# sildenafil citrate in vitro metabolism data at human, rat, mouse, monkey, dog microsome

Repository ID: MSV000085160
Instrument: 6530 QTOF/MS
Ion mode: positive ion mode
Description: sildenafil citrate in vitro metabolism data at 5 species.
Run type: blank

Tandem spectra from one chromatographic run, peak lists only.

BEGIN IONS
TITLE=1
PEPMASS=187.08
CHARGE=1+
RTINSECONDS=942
100.96 999
101.01 41
101.56 25
101.96 172
102.95 356
103.43 30
104.88 66
107.91 44
108.92 33
117.07 29
118.94 66
123.43 41
128.96 54
130.96 22
132.97 50
138.92 33
145.05 48
146.93 38
146.96 39
163.41 25
178.93 97
END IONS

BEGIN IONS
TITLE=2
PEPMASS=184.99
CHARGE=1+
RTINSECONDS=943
100.34 24
100.63 52
100.96 999
101.02 23
101.29 22
101.51 30
101.75 58
101.95 106
102.22 88
102.94 214
102.99 50
103.04 42
104.92 95
105.05 83
109.00 22
110.97 78
111.08 34
112.12 25
114.09 27
118.15 24
122.33 22
126.92 32
128.02 28
128.96 106
144.94 78
144.97 30
167.65 24
END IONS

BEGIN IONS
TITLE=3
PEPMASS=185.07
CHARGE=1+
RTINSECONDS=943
100.11 25
100.95 999
101.02 59
101.08 30
101.25 21
102.95 82
104.90 111
105.03 31
105.95 90
107.56 26
108.96 20
112.11 49
112.95 47
116.84 31
120.95 174
122.94 24
124.94 31
125.72 24
128.90 21
130.95 71
142.94 102
143.08 33
169.02 31
172.94 39
END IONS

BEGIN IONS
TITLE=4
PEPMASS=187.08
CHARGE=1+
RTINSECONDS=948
100.96 999
101.02 82
101.08 33
101.20 22
101.55 38
101.66 23
102.09 160
102.96 173
103.35 54
104.66 21
104.96 177
109.96 111
112.00 64
115.05 62
116.98 83
124.96 94
126.94 56
127.02 77
130.95 102
132.97 45
134.96 68
140.94 32
142.93 30
145.32 31
146.06 32
160.93 32
162.98 207
180.91 52
END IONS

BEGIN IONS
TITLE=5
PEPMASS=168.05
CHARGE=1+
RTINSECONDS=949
100.97 999
102.95 162
109.97 584
113.16 78
113.47 132
118.92 193
119.89 116
121.27 146
127.42 92
132.89 77
133.49 80
134.56 77
135.64 80
143.92 313
144.93 287
147.60 131
153.98 77
157.05 77
164.31 78
END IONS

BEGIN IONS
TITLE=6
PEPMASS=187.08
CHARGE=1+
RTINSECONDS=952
100.95 999
101.07 42
101.10 25
101.56 35
101.96 37
102.44 66
102.83 25
102.96 447
104.96 193
105.11 54
105.76 23
115.05 82
120.97 102
122.97 42
128.96 60
131.04 125
134.91 202
168.94 212
END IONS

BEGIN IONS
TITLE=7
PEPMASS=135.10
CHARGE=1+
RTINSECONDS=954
100.52 132
101.95 999
107.29 70
108.00 89
108.06 110
120.08 784
120.22 141
121.09 220
END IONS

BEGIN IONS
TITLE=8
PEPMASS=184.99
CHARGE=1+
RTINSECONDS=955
100.96 999
101.08 35
101.12 21
101.95 49
102.10 38
102.94 161
103.94 43
104.94 77
106.92 35
106.97 31
110.94 89
116.97 95
120.95 149
124.95 26
127.94 38
142.93 58
143.96 51
146.13 24
149.02 64
177.90 29
END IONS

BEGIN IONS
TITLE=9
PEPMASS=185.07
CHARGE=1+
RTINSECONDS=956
100.96 999
101.01 25
101.78 32
101.99 33
102.28 25
102.30 32
102.94 74
103.00 87
104.93 197
105.06 31
105.17 30
105.90 46
116.02 539
116.08 115
116.14 206
116.97 88
118.41 55
122.82 23
122.94 65
124.95 186
126.97 152
127.40 28
140.94 160
142.92 91
157.24 40
166.93 50
177.78 25
180.91 294
END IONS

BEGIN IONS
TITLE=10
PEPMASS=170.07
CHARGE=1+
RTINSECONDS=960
100.07 85
103.94 904
122.30 125
122.96 499
124.64 175
129.28 84
129.46 84
130.96 157
132.10 90
136.22 104
143.71 85
144.06 999
144.09 177
144.13 104
153.61 87
155.47 93
155.92 88
165.19 125
END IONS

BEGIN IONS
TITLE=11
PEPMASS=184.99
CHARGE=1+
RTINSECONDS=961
100.96 999
101.01 32
101.08 25
101.31 36
101.84 35
101.95 153
102.29 35
102.94 226
103.02 25
103.22 21
104.93 259
106.97 27
108.96 25
110.94 123
120.95 60
122.94 131
129.76 27
129.97 146
132.77 23
134.14 21
140.93 146
140.97 25
141.50 22
142.94 22
151.69 28
157.22 55
180.90 71
END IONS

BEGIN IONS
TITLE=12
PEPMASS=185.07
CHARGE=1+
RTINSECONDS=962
100.96 999
101.08 34
101.95 261
102.15 40
102.94 205
104.93 73
109.21 349
109.34 51
112.96 52
120.95 22
124.94 124
126.78 23
126.95 64
136.90 117
142.93 102
160.92 24
END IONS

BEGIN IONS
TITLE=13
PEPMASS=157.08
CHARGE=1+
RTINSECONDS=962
100.38 111
101.02 999
102.96 772
103.04 162
104.91 670
105.75 116
107.05 94
108.03 569
109.52 85
115.06 115
115.34 193
118.91 84
120.96 420
121.93 579
127.98 104
140.27 80
147.67 104
154.53 112
END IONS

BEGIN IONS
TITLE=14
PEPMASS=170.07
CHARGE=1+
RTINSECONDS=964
108.96 100
109.76 123
112.95 999
116.05 214
120.95 655
124.78 102
128.22 111
128.25 111
129.97 198
130.96 467
138.92 102
140.60 91
143.09 95
146.92 134
160.21 109
162.26 136
164.93 165
END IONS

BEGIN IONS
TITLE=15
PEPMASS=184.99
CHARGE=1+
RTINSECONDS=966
100.96 999
101.08 26
101.96 142
102.10 78
102.93 212
103.97 22
104.93 76
108.96 52
110.96 62
122.20 26
122.93 122
126.94 52
128.96 67
132.97 68
133.54 28
136.91 28
140.93 78
141.94 36
142.94 55
143.72 22
144.94 36
144.99 27
151.93 184
160.11 21
166.93 62
174.98 89
177.99 23
END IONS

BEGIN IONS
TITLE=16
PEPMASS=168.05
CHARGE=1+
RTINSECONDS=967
103.96 788
104.84 269
104.95 999
105.07 131
105.47 326
111.81 105
117.06 237
117.99 107
122.96 461
124.93 599
128.58 115
128.93 199
132.96 690
144.43 125
160.92 182
162.50 116
END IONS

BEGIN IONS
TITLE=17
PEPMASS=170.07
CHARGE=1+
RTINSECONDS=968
101.96 265
102.91 999
103.24 151
104.06 859
105.43 142
106.69 151
116.06 233
140.94 141
141.51 149
142.93 233
149.80 167
150.83 182
155.28 149
164.03 133
167.94 150
END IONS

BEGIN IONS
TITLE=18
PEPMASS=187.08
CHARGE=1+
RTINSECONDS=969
100.96 999
101.61 39
101.96 186
102.03 59
102.09 60
102.59 26
102.95 62
103.96 30
108.92 46
108.96 50
110.94 109
121.05 57
124.96 53
130.07 46
130.09 29
130.96 30
END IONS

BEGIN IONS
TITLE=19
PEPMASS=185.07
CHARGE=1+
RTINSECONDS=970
100.45 22
100.96 999
101.02 23
101.24 25
101.96 92
102.35 26
102.95 51
104.95 91
105.02 97
112.96 37
119.97 32
121.95 54
122.96 81
128.14 60
128.96 109
129.97 37
132.91 37
138.52 37
144.92 93
146.92 28
152.56 52
169.94 60
END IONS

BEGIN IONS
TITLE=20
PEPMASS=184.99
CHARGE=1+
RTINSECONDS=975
100.34 24
100.96 999
101.01 39
101.96 21
102.06 39
102.08 28
102.93 232
104.61 22
104.93 145
104.95 98
124.94 60
132.26 21
136.97 55
138.95 43
141.10 22
END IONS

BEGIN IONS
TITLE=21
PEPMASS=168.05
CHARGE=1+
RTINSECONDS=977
100.96 999
101.68 94
104.96 112
104.97 94
108.04 96
108.97 270
109.32 86
109.70 130
113.01 86
124.96 450
128.07 136
130.87 95
152.54 96
END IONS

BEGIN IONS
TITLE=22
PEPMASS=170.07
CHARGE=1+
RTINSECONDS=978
100.96 392
101.96 733
102.94 999
103.05 827
108.56 195
112.93 195
113.86 427
113.98 441
119.47 160
122.96 295
128.01 181
129.96 663
131.99 183
135.78 157
142.94 222
145.52 193
154.53 193
END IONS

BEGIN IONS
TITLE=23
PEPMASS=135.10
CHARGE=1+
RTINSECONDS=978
105.37 360
106.07 999
112.08 230
END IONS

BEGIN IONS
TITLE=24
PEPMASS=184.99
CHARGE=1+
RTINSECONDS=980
100.96 999
101.02 26
101.08 42
101.13 24
101.96 236
102.94 134
103.35 24
122.31 45
124.96 302
125.01 22
125.09 26
130.72 23
130.79 36
141.93 23
142.94 23
143.17 31
144.26 26
148.96 43
152.90 92
163.47 24
179.59 32
END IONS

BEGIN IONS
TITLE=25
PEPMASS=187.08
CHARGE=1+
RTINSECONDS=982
100.39 20
100.96 999
101.02 119
101.08 20
101.36 23
101.95 130
102.59 28
102.61 23
102.95 148
103.12 28
103.97 51
106.07 124
132.96 34
142.93 164
144.59 27
158.55 29
158.88 191
160.93 73
162.93 40
180.90 43
END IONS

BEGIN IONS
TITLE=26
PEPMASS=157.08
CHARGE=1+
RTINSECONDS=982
100.96 708
101.01 748
102.14 121
103.08 107
104.95 999
104.97 494
120.17 99
120.95 248
120.98 93
138.45 438
138.74 149
142.21 131
142.37 141
142.95 109
144.99 86
150.34 87
END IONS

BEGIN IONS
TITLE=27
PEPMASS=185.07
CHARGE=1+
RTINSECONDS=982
100.85 27
100.96 999
101.01 29
101.29 24
101.53 41
101.80 24
101.96 141
102.94 64
103.09 39
111.94 145
118.58 44
119.33 22
122.94 92
123.94 27
128.96 55
130.97 22
142.93 56
167.93 63
168.91 85
END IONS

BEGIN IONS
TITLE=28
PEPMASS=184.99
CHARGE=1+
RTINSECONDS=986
100.96 999
101.01 32
101.09 41
101.26 31
101.46 38
101.96 126
102.03 66
102.09 76
102.93 231
104.93 72
106.20 68
108.85 22
110.95 112
112.97 43
121.96 26
122.94 100
128.96 93
181.20 20
END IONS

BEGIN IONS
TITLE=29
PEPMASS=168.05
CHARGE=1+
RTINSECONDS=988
102.96 999
103.08 153
106.78 158
108.84 102
109.06 558
115.86 100
120.96 564
122.77 129
131.98 99
135.73 99
146.37 109
146.45 120
147.85 111
163.76 99
END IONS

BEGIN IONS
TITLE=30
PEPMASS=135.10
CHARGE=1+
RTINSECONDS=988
104.95 178
108.09 111
109.03 243
111.67 147
120.08 744
121.09 999
123.28 107
123.88 100
124.21 86
END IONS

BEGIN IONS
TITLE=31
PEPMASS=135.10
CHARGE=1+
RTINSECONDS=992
103.01 129
104.95 999
106.27 82
118.06 598
119.03 692
132.96 105
END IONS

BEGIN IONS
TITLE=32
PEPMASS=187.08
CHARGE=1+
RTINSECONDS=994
100.96 999
101.04 24
101.22 29
102.27 21
102.95 77
103.73 35
103.82 28
103.96 29
104.93 31
106.97 113
110.94 28
110.97 21
116.06 160
129.03 73
140.94 23
158.88 21
170.09 22
173.67 21
175.21 34
END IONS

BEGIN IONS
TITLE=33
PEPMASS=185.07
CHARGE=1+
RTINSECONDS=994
100.03 30
100.08 27
100.34 21
100.96 999
101.08 36
101.44 22
101.55 23
101.96 35
102.95 151
103.94 39
104.98 37
116.96 75
120.96 59
122.99 24
153.91 112
158.95 42
158.98 23
162.94 75
175.55 20
END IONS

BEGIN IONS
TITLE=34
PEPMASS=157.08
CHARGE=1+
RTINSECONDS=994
101.96 195
107.96 80
115.92 130
121.45 78
124.25 98
128.06 711
132.56 78
132.90 163
133.03 999
137.06 88
140.58 77
140.77 77
141.58 98
144.00 76
144.70 89
150.19 79
153.01 79
END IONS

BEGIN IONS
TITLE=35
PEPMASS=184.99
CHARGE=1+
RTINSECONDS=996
100.96 999
101.08 29
101.20 40
101.95 80
102.12 20
102.93 259
103.45 99
116.91 118
117.07 39
121.02 74
122.96 58
124.93 27
126.96 122
128.01 38
128.15 60
128.96 73
130.96 88
138.96 25
140.01 86
142.07 46
142.93 40
END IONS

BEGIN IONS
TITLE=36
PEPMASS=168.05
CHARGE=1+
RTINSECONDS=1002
102.04 92
103.19 95
103.96 999
104.91 340
117.22 147
117.57 116
119.94 524
122.54 94
128.07 535
129.02 183
138.07 94
140.41 92
158.07 138
159.66 92
160.23 108
164.01 92
END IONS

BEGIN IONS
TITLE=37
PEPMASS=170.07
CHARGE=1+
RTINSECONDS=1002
100.96 187
102.94 999
103.15 53
122.94 256
127.69 51
129.21 59
129.26 50
132.14 59
138.45 59
151.74 54
END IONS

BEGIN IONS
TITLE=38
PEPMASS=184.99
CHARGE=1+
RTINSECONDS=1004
100.40 20
100.96 999
101.75 21
102.65 22
102.93 206
114.86 23
116.97 173
121.07 22
126.97 28
128.96 55
130.16 32
142.94 190
155.06 21
162.93 38
END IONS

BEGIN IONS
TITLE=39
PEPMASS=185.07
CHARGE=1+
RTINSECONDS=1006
100.96 999
101.41 38
101.96 208
102.93 118
103.16 26
109.70 26
113.93 32
115.14 23
122.95 33
124.03 38
124.52 52
126.05 21
126.97 86
131.65 22
139.95 88
142.94 89
143.89 60
148.43 30
154.61 32
163.53 33
169.64 30
171.18 21
171.85 24
180.75 24
END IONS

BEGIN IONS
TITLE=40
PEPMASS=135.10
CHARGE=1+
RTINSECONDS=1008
102.95 999
103.96 485
106.06 576
106.13 114
108.04 127
115.12 82
121.09 180
126.32 96
127.03 139
127.22 85
131.82 76
131.99 99
END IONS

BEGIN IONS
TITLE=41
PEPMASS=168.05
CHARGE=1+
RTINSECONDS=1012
100.96 999
101.27 108
101.47 124
102.95 518
104.91 308
104.96 400
105.03 173
115.05 298
128.06 199
129.45 92
131.78 180
132.91 462
134.22 217
137.57 129
137.97 96
142.93 236
143.06 99
150.93 117
END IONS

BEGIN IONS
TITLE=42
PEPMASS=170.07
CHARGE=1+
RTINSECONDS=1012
100.02 309
102.95 101
104.00 128
104.76 78
105.03 999
105.74 70
113.69 70
128.06 332
138.95 429
152.75 70
155.85 70
END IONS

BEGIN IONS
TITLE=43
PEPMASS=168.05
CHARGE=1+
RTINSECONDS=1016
100.96 440
102.96 613
103.13 111
105.64 151
108.96 500
110.93 504
110.96 999
112.94 105
125.84 113
139.07 117
139.84 105
140.06 102
142.94 357
144.64 102
145.46 105
145.90 169
164.94 121
END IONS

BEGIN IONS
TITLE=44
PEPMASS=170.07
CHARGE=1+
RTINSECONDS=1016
102.96 999
104.03 120
104.76 94
107.43 115
108.09 147
111.05 147
126.95 364
135.47 211
147.97 95
151.84 95
160.24 126
161.27 87
END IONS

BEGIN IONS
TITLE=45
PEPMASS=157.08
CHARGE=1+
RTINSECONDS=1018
100.96 400
101.24 117
104.74 75
107.96 75
108.96 999
115.35 95
118.71 85
120.62 122
128.68 85
131.17 71
135.56 150
136.47 71
142.93 745
END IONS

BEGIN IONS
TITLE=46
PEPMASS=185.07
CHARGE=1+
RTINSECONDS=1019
100.96 999
101.07 33
101.41 31
101.63 46
101.74 31
101.96 61
102.16 53
102.95 257
104.96 264
120.95 29
120.98 25
122.96 33
123.94 151
124.94 111
143.98 47
153.07 24
154.88 22
157.89 21
160.92 139
162.94 36
163.92 77
166.91 49
167.46 29
168.95 30
171.93 26
179.46 21
END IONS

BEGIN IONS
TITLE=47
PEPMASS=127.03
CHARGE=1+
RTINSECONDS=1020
100.60 422
121.01 419
122.94 999
END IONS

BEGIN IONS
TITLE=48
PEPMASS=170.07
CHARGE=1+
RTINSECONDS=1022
100.95 351
102.95 301
103.94 108
104.94 158
105.48 56
106.96 100
110.91 58
112.97 451
118.07 63
130.06 999
131.15 247
136.06 68
142.15 71
151.09 65
151.58 84
152.89 56
END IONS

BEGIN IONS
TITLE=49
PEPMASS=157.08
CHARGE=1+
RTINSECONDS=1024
100.90 538
101.02 398
101.30 77
101.64 78
102.29 91
102.94 999
103.80 86
103.86 77
105.95 321
105.97 184
120.96 594
126.13 77
146.27 77
147.58 76
149.54 123
153.51 101
END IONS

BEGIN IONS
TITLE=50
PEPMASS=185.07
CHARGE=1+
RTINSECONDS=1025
100.96 999
101.35 33
101.96 131
102.10 28
102.95 141
104.89 34
104.93 108
105.95 107
118.98 49
120.96 44
126.99 34
143.50 20
180.91 74
END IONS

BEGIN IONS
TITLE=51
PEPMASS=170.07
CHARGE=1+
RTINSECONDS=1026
101.91 352
127.12 275
128.97 569
132.91 999
136.89 731
146.25 315
146.48 271
148.77 224
156.10 273
158.70 401
END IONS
